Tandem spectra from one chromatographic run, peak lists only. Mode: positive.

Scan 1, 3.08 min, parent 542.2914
strong (>30%): 86.091 120.076 129.099 187.103 201.121 215.135 225.098 413.213 542.293
medium (5-30%): 110.067 136.070 200.138 209.104 215.095 216.097 217.094 227.114 229.115 229.151 235.113 287.135 317.185 357.174 370.200 397.214 471.264 514.018 540.270

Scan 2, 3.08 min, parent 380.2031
strong (>30%): 84.073 120.076 129.099 159.086 201.120 235.107
medium (5-30%): 86.090 110.068 132.077 141.099 142.060 143.080 175.086 176.085 186.117 187.104 197.100 197.121 207.083 209.099 213.081 219.076 229.113 251.157 263.135 266.144 285.169 355.178

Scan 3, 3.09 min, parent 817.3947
strong (>30%): 401.201
medium (5-30%): 213.086 215.133 229.122 230.118 284.123 302.132 385.175 399.189 402.201 403.183 817.392
weak (<5%): 171.072 201.118 229.155 285.124 298.140 304.145 316.151 383.202 404.186 472.203 502.254 618.343 664.279 683.322 700.310 815.415

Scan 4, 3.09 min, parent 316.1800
strong (>30%): 120.077 129.098 159.086
medium (5-30%): 84.074 99.049 105.027 112.080 130.065 130.103 158.060 169.071 169.094 170.058 173.122 183.148 186.117 188.069 195.086 200.173 210.106 212.128 215.141 225.130 228.165 246.177 294.163 303.200 304.218

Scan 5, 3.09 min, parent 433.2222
strong (>30%): 110.068 120.076 129.097 201.120 215.135
medium (5-30%): 130.081 136.070 138.062 141.098 147.106 159.094 171.109 185.162 187.107 195.083 202.130 216.135 223.151 225.097 227.112 229.117 229.153 240.131 249.123 263.131 275.118 284.135 431.219

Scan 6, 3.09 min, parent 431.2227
strong (>30%): 110.066 120.075 129.099 156.073 173.126 201.120 215.136 229.115 229.151 275.122 431.227
medium (5-30%): 86.089 157.128 166.079 183.108 185.123 187.101 195.085 202.121 203.139 227.109 230.072 240.131 242.146 251.149 258.139 312.187 352.156

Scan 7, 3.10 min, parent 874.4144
strong (>30%): 401.201
medium (5-30%): 213.086 284.120 383.189 402.205 456.208 474.218 502.251 757.331 874.414
weak (<5%): 286.140 326.100 343.122 373.168 403.206 411.187 553.257 758.334

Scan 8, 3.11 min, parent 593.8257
strong (>30%): 129.099 183.108 229.116 229.149 260.087 260.193 293.115 470.768 490.780 535.281 591.807 592.307 593.821
medium (5-30%): 118.080 187.108 203.062 215.135 241.083 258.108 285.154 314.131 357.177 358.156 370.238 383.728 384.233 483.329 526.774

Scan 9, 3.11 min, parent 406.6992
strong (>30%): 120.076 136.072 197.123 201.122 215.137 235.117 398.182
medium (5-30%): 84.076 87.094 110.069 116.065 118.082 129.064 129.097 157.130 165.053 166.083 171.109 198.123 199.104 207.123 213.084 236.121 250.123 251.096 286.139 333.171 334.181

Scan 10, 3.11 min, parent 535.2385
strong (>30%): 86.093 110.066 120.076 136.075 215.135 227.062 235.107 263.137 447.870 527.503
medium (5-30%): 129.097 159.084 167.113 181.058 182.077 185.088 199.067 203.101 209.052 217.091 229.154 231.095 236.107 279.125 438.724 445.246 483.519 532.651

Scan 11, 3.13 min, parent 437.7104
strong (>30%): 102.050 110.066 118.083 120.075 129.098 145.057 173.050 201.119 213.085 215.134 227.111 249.122 284.122 314.138 401.200
medium (5-30%): 129.064 143.113 171.070 183.111 185.090 189.120 199.104 209.104 240.133 256.092 337.185 383.195 402.207

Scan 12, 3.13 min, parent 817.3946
strong (>30%): 401.202
medium (5-30%): 213.082 229.115 284.123 298.139 316.147 383.193 399.185 402.203 403.183 502.250 589.277 682.298 700.319 817.392
weak (<5%): 201.119 302.135 314.134 400.191 417.195 516.260 781.366

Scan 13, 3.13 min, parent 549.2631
strong (>30%): 110.069 129.101 136.072 155.079 159.086 201.083 201.117 209.103 263.133 384.855 385.193
medium (5-30%): 101.066 102.049 120.078 161.088 173.085 183.072 199.179 202.090 203.109 216.103 227.102 227.173 229.149 329.161 378.855 437.246 549.256

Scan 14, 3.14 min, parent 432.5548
strong (>30%): 110.066 120.076 166.084 201.122 215.137 229.116 275.119
medium (5-30%): 129.096 147.108 156.076 159.089 203.111 223.152 225.097 227.114 234.142 240.130 243.113 251.144 258.098 263.139 286.153 298.135 312.186 344.157 352.681 384.155 410.207

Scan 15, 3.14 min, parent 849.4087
strong (>30%): 849.405
medium (5-30%): 314.133 320.165 348.164 401.205 502.250 503.251 661.312
weak (<5%): 187.105 213.082 230.124 235.123 263.115 349.168 366.147 484.242 485.250 504.261 560.245 636.261 639.306 700.296 718.306 808.001 818.389 831.387 845.450 847.396

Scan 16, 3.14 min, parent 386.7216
strong (>30%): 120.076 129.097 201.121 215.137 244.095 345.223
medium (5-30%): 86.090 110.067 115.045 130.080 141.099 143.113 147.108 159.073 173.092 187.067 197.099 211.063 216.139 222.155 226.149 229.115 229.151 232.143 243.158 260.194 275.173 346.230

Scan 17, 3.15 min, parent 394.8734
strong (>30%): 86.091 110.067 120.076 129.098 130.083 201.120 209.100
medium (5-30%): 84.075 115.048 131.079 136.070 143.115 147.109 157.057 166.057 171.108 178.130 181.105 207.111 223.155 225.095 229.151 248.157 251.150 280.137 322.188 332.170 366.173

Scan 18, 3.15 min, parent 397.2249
strong (>30%): 86.091 110.067 120.077 129.097 147.108 157.057 181.100 209.101 225.095 248.159 349.208
medium (5-30%): 115.046 131.080 143.112 171.109 173.125 175.070 187.143 201.118 207.105 217.134 223.153 230.148 260.199 280.137 348.163 359.189 366.176

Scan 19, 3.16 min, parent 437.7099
strong (>30%): 110.066 201.121 213.084 284.126 401.205
medium (5-30%): 86.089 118.081 120.079 127.047 129.097 136.072 141.095 143.112 145.057 156.074 171.072 173.050 185.091 189.120 209.090 214.086 215.137 286.140 314.129 337.153 355.163 383.192 402.206

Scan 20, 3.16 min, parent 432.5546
strong (>30%): 110.066 120.076 201.121 215.138 227.108 229.116 258.098 275.123
medium (5-30%): 86.091 129.097 143.115 156.100 157.128 166.083 171.111 185.124 217.140 223.155 229.154 243.127 251.149 285.128 312.194 318.166 326.176 361.178 417.204 419.206

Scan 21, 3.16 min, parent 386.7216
strong (>30%): 120.076 129.098 201.120 215.136 229.151 232.137 345.222
medium (5-30%): 84.038 84.073 86.090 102.048 115.082 143.116 147.108 156.099 157.129 159.074 173.090 187.072 197.119 213.086 216.098 244.089 258.144 270.179 271.173 328.238 346.221

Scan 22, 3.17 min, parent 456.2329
strong (>30%): 110.067 120.075 209.099 215.136 229.150 407.150
medium (5-30%): 86.091 118.080 129.098 136.074 166.053 181.110 201.120 216.140 270.107 275.119 277.118 312.188 327.134 342.171 343.169 346.163 363.132 370.657 378.851 384.856 385.135 408.202

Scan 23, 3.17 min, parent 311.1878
strong (>30%): 110.067 157.130 235.116
medium (5-30%): 83.054 93.040 120.046 120.075 122.067 129.100 132.097 136.079 138.059 147.109 156.072 158.070 162.103 164.074 166.057 181.108 205.096 207.124 209.099 210.103 229.115 237.063 244.162 258.148 287.155

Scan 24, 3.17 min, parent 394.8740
strong (>30%): 86.092 110.066 115.046 120.076 129.097 130.083 147.110 157.058 175.068 209.100 229.152 248.158 370.208
medium (5-30%): 84.076 143.113 171.110 181.105 192.074 201.122 207.111 223.155 225.095 230.073 251.150 322.184 343.160 351.213 366.175

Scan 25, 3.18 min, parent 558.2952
strong (>30%): 201.121 251.152 357.176 558.293
medium (5-30%): 101.065 110.065 120.075 157.130 173.089 183.109 187.106 214.152 215.141 223.153 229.115 229.150 230.115 238.128 242.151 304.183 341.176 358.167 359.191 412.221 430.231 499.772 500.272 556.792

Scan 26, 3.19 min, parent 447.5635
strong (>30%): 110.066 120.075 129.098 131.077 136.073 157.056 159.086 175.069 201.122 203.062 305.180
medium (5-30%): 84.075 86.091 141.097 143.113 166.080 169.093 181.102 186.122 187.105 199.107 215.104 227.169 243.136 251.152 322.192 324.147 343.165

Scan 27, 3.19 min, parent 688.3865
strong (>30%): 129.098 187.143 199.106 215.138 312.189 387.224 688.389
medium (5-30%): 102.050 136.073 157.094 173.091 201.126 229.121 242.108 252.131 268.127 286.134 290.169 297.151 300.165 302.169 339.167 388.227 440.207 474.260 475.255 553.293 571.313

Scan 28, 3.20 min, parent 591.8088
strong (>30%): 591.807
medium (5-30%): 147.109 260.086 490.780 491.276
weak (<5%): 84.074 110.065 129.097 143.117 200.138 203.065 213.121 215.139 229.118 229.152 260.193 327.165 345.177 370.208 373.168 374.238 405.724 406.225 444.201 489.265 581.273 582.801 583.301

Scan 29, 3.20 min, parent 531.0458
strong (>30%): 110.067 120.076 129.097 166.082 185.163 213.154 215.137 227.110 249.120 253.117 263.100 263.144 277.116
medium (5-30%): 141.097 157.093 169.093 186.162 187.103 199.178 228.129 235.111 268.138 278.117 300.153 300.184 364.153 465.246 499.253

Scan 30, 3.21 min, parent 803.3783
strong (>30%): 415.254 472.276 555.207 559.310 650.276 668.289 669.293 686.295 803.383
medium (5-30%): 242.111 245.080 280.165 311.134 327.202 355.200 389.127 416.259 424.218 425.218 442.225 486.182 486.260 560.308 573.212 640.297 658.322 687.311 785.363

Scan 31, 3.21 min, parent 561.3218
strong (>30%): 201.122
medium (5-30%): 84.040 101.064 110.066 116.066 120.076 129.097 136.073 143.115 155.079 159.074 173.089 173.122 186.122 187.096 197.122 202.125 212.134 214.152 215.146 229.115 242.149 258.141 275.124 313.187 341.179 357.177 359.195

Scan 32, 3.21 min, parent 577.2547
strong (>30%): 120.077 166.084 185.162 201.119 213.159 215.136 229.153 277.117 294.144
medium (5-30%): 129.098 182.079 185.086 187.068 187.105 187.144 211.141 217.081 226.114 229.115 230.073 244.173 276.135 312.189 343.193 416.177 430.681 432.140 575.291

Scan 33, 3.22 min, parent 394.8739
strong (>30%): 86.091 110.067 120.076 129.099 130.082 143.114 147.109 157.057 209.101 223.153 251.149
medium (5-30%): 84.076 115.045 171.110 175.067 181.103 192.074 201.120 203.063 207.110 248.158 282.143 322.185 343.158 348.164 349.206 366.174 370.202

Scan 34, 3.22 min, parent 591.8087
strong (>30%): 591.807
medium (5-30%): 147.110 203.064 260.086 345.178 490.779 491.281 581.267 582.802
weak (<5%): 129.098 130.082 157.057 171.111 175.070 213.120 229.118 260.194 261.090 327.164 370.201 373.174 374.235 405.724 444.209 491.784 548.294 583.302 589.334

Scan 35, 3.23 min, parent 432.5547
strong (>30%): 110.066 120.076 215.137 258.097 275.123
medium (5-30%): 129.100 141.099 185.125 201.121 202.106 223.152 227.110 247.129 251.149 252.149 257.133 276.128 285.133 312.192 318.159 326.181 355.170 359.678 361.177 404.187 410.196 417.205 422.196

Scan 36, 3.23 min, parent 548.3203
strong (>30%): 199.176 227.173
medium (5-30%): 86.091 110.069 120.076 129.095 159.070 187.139 201.086 201.118 203.102 215.136 229.116 231.099 244.166 263.137 286.136 302.129 310.214 325.184 328.219 358.208 370.208 435.241 435.739 490.786 539.307 546.307

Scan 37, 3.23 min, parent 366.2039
strong (>30%): 110.067 120.075 129.098 141.100 159.088 173.125 217.116 298.150
medium (5-30%): 121.081 127.047 132.079 147.112 169.099 170.062 192.075 218.118 223.109 223.153 227.154 229.117 242.187 244.165 251.148 253.165 255.138 260.193 315.178 352.670

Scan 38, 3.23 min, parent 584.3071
strong (>30%): 84.076 86.090 101.065 129.097 136.072 161.089 166.082 181.092 212.136 227.104 229.112 229.153 237.124 265.115 289.149 322.186 338.135 357.189 422.244 423.219 439.252 455.240 457.239 487.922 555.289 556.296 581.285 582.797

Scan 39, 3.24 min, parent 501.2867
strong (>30%): 86.092 120.078 129.097 136.072 171.109 172.067 189.120 201.086 201.122 242.109 243.134 271.138 300.153 332.182 341.190 371.192 385.243 413.239 442.746 485.271
medium (5-30%): 118.083 158.087 197.126 198.083 215.135 216.096 284.193 414.242

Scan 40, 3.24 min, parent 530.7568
strong (>30%): 120.075 215.135 235.105 249.122 253.118 277.116 416.698
medium (5-30%): 118.081 129.098 166.085 183.110 187.141 199.178 201.117 213.157 217.087 229.119 229.154 254.119 263.100 263.135 273.132 286.167 417.203 472.211 510.241 522.244 530.757

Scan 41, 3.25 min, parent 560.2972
strong (>30%): 201.121 229.114 357.174
medium (5-30%): 101.066 120.076 197.125 200.100 202.122 214.152 215.135 225.121 228.130 230.115 242.148 270.143 312.191 313.186 314.169 315.168 322.186 331.193 332.198 358.166 455.252 470.263 471.262 557.378 560.304

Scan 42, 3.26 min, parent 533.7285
strong (>30%): 120.077 129.098 130.061 159.088 215.137 225.061 225.095 229.115 235.105 260.194 263.099 273.132 286.176 301.126 417.203 530.269 531.272 533.728
medium (5-30%): 118.081 132.097 201.119 228.138 256.105 263.144 472.223 472.722 481.211 516.695

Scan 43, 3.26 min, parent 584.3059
strong (>30%): 102.051 120.075 129.098 136.072 159.076 209.090 215.134 228.130 235.121 237.119 258.102 265.117 338.131 357.170 451.221 458.991 520.023 582.801
medium (5-30%): 229.114 244.089 423.213 424.226 435.193 456.239 483.252 526.308 565.968 581.793

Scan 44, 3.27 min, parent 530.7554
strong (>30%): 120.076 235.105 263.101 268.138
medium (5-30%): 84.037 101.067 110.065 118.082 121.079 129.099 159.087 166.084 183.111 187.106 215.135 225.094 228.130 229.115 249.121 253.115 263.137 273.134 277.115 301.132 408.187 416.701 472.210 472.719

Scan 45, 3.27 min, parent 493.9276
strong (>30%): 86.091 110.067 120.076 129.098 187.105 215.135 251.148 312.192 322.182
medium (5-30%): 136.071 157.130 166.087 181.097 186.123 200.135 209.099 223.154 225.096 229.119 231.059 258.099 263.140 270.146 298.140 383.192 446.744 449.210 459.241

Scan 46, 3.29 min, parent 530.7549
strong (>30%): 120.076 229.113 235.106 249.121 253.115 263.100 277.117 416.699
medium (5-30%): 84.039 110.067 118.082 121.077 166.084 183.108 201.120 217.092 228.129 229.149 246.143 273.131 353.159 364.150 394.182 417.196 472.214 481.212 522.237 530.755

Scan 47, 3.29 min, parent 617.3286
strong (>30%): 161.086 215.135 289.146 294.179 422.241 455.909 487.926 488.262 563.628 587.313 587.638 617.332
medium (5-30%): 84.041 200.097 213.153 227.172 229.116 243.135 271.135 373.136 526.945 563.988 564.294 582.324 587.987 588.313 615.317 615.368

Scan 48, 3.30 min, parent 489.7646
strong (>30%): 120.076 129.098 187.104 201.122 244.092 245.074 245.183
medium (5-30%): 84.077 86.091 110.066 133.058 157.128 173.124 197.125 200.141 215.136 217.075 223.150 229.113 229.151 230.074 237.121 243.130 251.147 263.138 298.137 343.157 357.175

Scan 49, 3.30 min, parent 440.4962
strong (>30%): 86.090 110.065 120.076 129.097 131.076 157.130 159.073 201.120 209.100 215.136
medium (5-30%): 84.076 136.070 166.056 166.080 177.101 181.103 216.137 223.155 229.152 237.124 266.158 316.149 355.202 366.174 407.197 425.217 426.221 437.218

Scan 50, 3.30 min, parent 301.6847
strong (>30%): 129.097 132.079 159.088 170.054 186.120
medium (5-30%): 84.072 120.078 130.063 130.098 136.027 141.099 143.116 144.080 160.088 169.091 187.121 188.088 195.088 196.108 199.083 201.122 204.106 225.180 229.154 241.148 246.174 256.167 272.174

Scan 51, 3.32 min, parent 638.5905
strong (>30%): 86.091 118.081 129.096 189.120 201.118 216.093 263.102 287.134 341.185 357.179 587.059 609.323 634.336 638.586
medium (5-30%): 87.049 110.067 120.077 229.152 230.112 235.105 242.111 243.106 303.163 408.189 440.245 600.275 618.330 635.334

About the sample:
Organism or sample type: Homo sapiens
Mass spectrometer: maXis
Run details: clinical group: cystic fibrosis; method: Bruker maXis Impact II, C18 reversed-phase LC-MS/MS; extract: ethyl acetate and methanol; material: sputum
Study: Longitudinal CF Sputum Samples
Accession: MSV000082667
